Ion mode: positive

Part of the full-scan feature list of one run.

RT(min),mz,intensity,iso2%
17.20,595.588,3.6e1,-
17.20,524.517,3.2e1,-
17.20,573.500,1.9e1,-
17.21,538.536,3.6e1,-
17.21,562.545,3.2e1,-
17.21,647.630,2.8e1,-
17.21,631.598,2.7e1,-
17.21,569.576,1.4e1,-
17.22,676.652,4.5e1,-
17.23,648.639,4.5e1,-
17.23,593.573,3.4e1,-
17.23,621.632,3.2e1,-
17.23,630.591,3.1e1,-
17.23,637.647,2.8e1,-
17.23,635.632,2.7e1,-
17.23,546.498,2.1e1,-
17.23,716.711,2.0e1,-
17.23,797.659,1.9e1,-
17.23,552.549,4.6e1,-
17.23,536.516,3.3e1,-
17.23,575.411,2.5e1,-
17.23,601.568,2.1e1,-
17.23,484.498,1.6e1,-
17.23,149.932,8.1e0,-
17.24,648.649,4.3e1,-
17.24,146.982,4.2e1,-
17.24,633.628,2.5e1,-
17.24,508.487,1.9e1,-
17.24,744.679,1.7e1,-
17.25,607.588,3.8e1,-
17.25,676.668,3.7e1,-
17.25,659.636,2.1e1,-
17.25,755.641,6.5e0,-
17.26,576.550,3.3e1,-
17.26,102.092,1.9e1,-
17.26,621.441,1.7e1,-
17.26,406.335,1.6e1,-
17.26,532.390,1.1e1,-
17.27,524.514,3.0e1,-
17.27,609.604,3.0e1,-
17.27,702.691,2.4e1,-
17.27,147.939,1.2e1,-
17.27,149.024,7.1e0,-
17.28,564.550,4.7e1,-
17.28,566.570,4.6e1,-
17.28,588.551,2.8e1,-
17.28,355.275,2.7e1,-
17.28,103.957,2.7e1,-
17.28,532.487,1.6e1,-
17.28,111.019,1.5e1,-
17.28,756.698,1.3e1,-
17.28,768.721,1.1e1,-
17.28,311.262,5.4e0,-
17.28,662.668,3.5e1,-
17.28,628.588,2.9e1,-
17.28,716.698,2.4e1,-
17.28,570.467,2.3e1,-
17.28,494.480,1.7e1,-
17.29,443.340,4.4e1,-
17.29,636.642,4.3e1,-
17.29,637.630,2.6e1,-
17.29,544.474,1.0e1,-
17.30,553.550,2.5e1,-
17.30,537.525,2.2e1,-
17.30,533.484,2.1e1,-
17.30,129.990,2.0e1,-
17.30,628.565,1.8e1,-
17.30,569.483,9.1e0,-
17.30,377.336,6.3e0,-
17.31,567.561,2.6e1,-
17.31,690.693,2.6e1,-
17.31,531.388,2.4e1,-
17.31,569.592,2.0e1,-
17.31,265.963,1.9e1,-
17.31,504.451,1.3e1,-
17.32,604.582,3.7e1,-
17.32,217.109,2.8e1,-
17.32,522.518,2.6e1,-
17.32,570.601,2.2e1,-
17.32,719.736,9.3e0,-
17.33,662.652,4.5e1,-
17.33,652.674,3.0e1,-
17.33,704.699,2.8e1,-
17.33,534.496,2.7e1,-
17.33,643.596,1.9e1,-
17.34,648.647,4.4e1,-
17.34,576.544,3.2e1,-
17.34,629.563,2.3e1,-
17.34,555.562,1.7e1,-
17.34,625.650,1.5e1,-
17.34,741.709,9.1e0,-
17.34,619.588,3.4e1,-
17.34,602.572,3.2e1,-
17.34,591.557,2.9e1,-
17.34,575.418,2.4e1,-
17.34,761.741,7.0e0,-
17.35,182.192,3.6e1,-
17.35,540.551,3.6e1,-
17.35,226.954,3.2e1,-
17.35,563.538,3.0e1,-
17.35,616.585,3.0e1,-
17.35,413.265,2.9e1,-
17.35,613.555,1.4e1,-
17.36,631.597,3.2e1,-
17.36,487.373,2.9e1,-
17.36,173.082,9.1e0,-
17.37,579.567,2.9e1,-
17.37,688.667,1.9e1,-
17.37,683.622,1.7e1,-
17.37,391.274,1.5e1,-
17.37,494.462,1.1e1,-
17.37,715.665,7.1e0,-
17.38,522.499,2.8e1,-
17.38,597.620,1.9e1,-
17.38,663.664,1.9e1,-
17.39,339.345,4.1e1,-
17.39,526.544,2.3e1,-
17.39,558.501,1.3e1,-
17.39,105.954,9.2e0,-
17.39,634.619,4.4e1,-
17.39,566.560,4.1e1,-
17.39,650.653,4.1e1,-
17.39,648.639,4.0e1,-
17.39,554.557,3.5e1,-
17.39,659.640,1.9e1,-
17.39,537.515,1.9e1,-
17.39,679.715,1.3e1,-
17.39,527.530,1.1e1,-
17.39,441.333,1.0e1,-
17.40,605.577,3.9e1,-
17.40,660.629,3.5e1,-
17.40,579.552,2.7e1,-
17.40,600.544,2.7e1,-
17.40,583.599,2.7e1,-
17.40,512.519,1.8e1,-
17.40,506.460,1.5e1,-
17.40,798.683,1.3e1,-
17.40,569.464,1.0e1,-
17.40,777.571,9.1e0,-
17.41,582.601,4.2e1,-
17.41,326.349,4.1e1,-
17.41,217.116,2.8e1,-
17.41,129.994,2.4e1,-
17.41,674.658,2.4e1,-
17.41,655.581,1.7e1,-
17.42,632.610,4.5e1,-
17.42,552.550,4.4e1,-
17.43,565.549,3.3e1,-
17.43,611.543,1.6e1,-
17.43,733.755,1.4e1,-
17.43,740.701,1.0e1,-
17.44,534.511,2.7e1,-
17.44,259.159,1.7e1,-
17.45,596.616,4.5e1,-
17.45,672.657,3.0e1,-
17.45,536.525,2.4e1,-
17.45,399.311,2.4e1,-
17.45,641.587,2.1e1,-
17.45,523.506,1.9e1,-
17.46,602.572,4.1e1,-
17.46,638.644,3.9e1,-
17.46,550.549,3.0e1,-
17.46,567.573,2.8e1,-
17.46,628.582,2.6e1,-
17.46,589.550,2.0e1,-
17.47,644.620,2.6e1,-
17.47,339.353,2.5e1,-
17.47,666.706,1.9e1,-
17.47,639.669,1.8e1,-
17.47,173.085,7.1e0,-
17.48,568.579,3.8e1,-
17.48,562.525,3.3e1,-
17.48,708.695,2.8e1,-
17.48,574.531,2.8e1,-
17.48,565.539,2.7e1,-
17.48,649.644,2.7e1,-
17.48,655.609,2.0e1,-
17.49,636.646,3.9e1,-
17.49,540.550,3.1e1,-
17.49,486.271,9.1e0,-
17.50,562.539,3.2e1,-
17.50,640.590,2.7e1,-
17.50,671.617,1.9e1,-
17.50,538.532,3.8e1,-
17.50,548.514,2.9e1,-
17.50,589.539,2.4e1,-
17.50,551.532,2.3e1,-
17.50,391.296,1.5e1,-
17.51,576.553,4.2e1,-
17.51,605.579,4.1e1,-
17.51,642.605,2.9e1,-
17.51,443.332,1.7e1,-
17.51,726.698,1.3e1,-
17.51,741.674,1.2e1,-
17.51,441.316,1.2e1,-
17.52,652.639,3.7e1,-
17.52,575.536,2.2e1,-
17.52,693.629,1.2e1,-
17.52,111.021,1.2e1,-
17.53,621.615,3.5e1,-
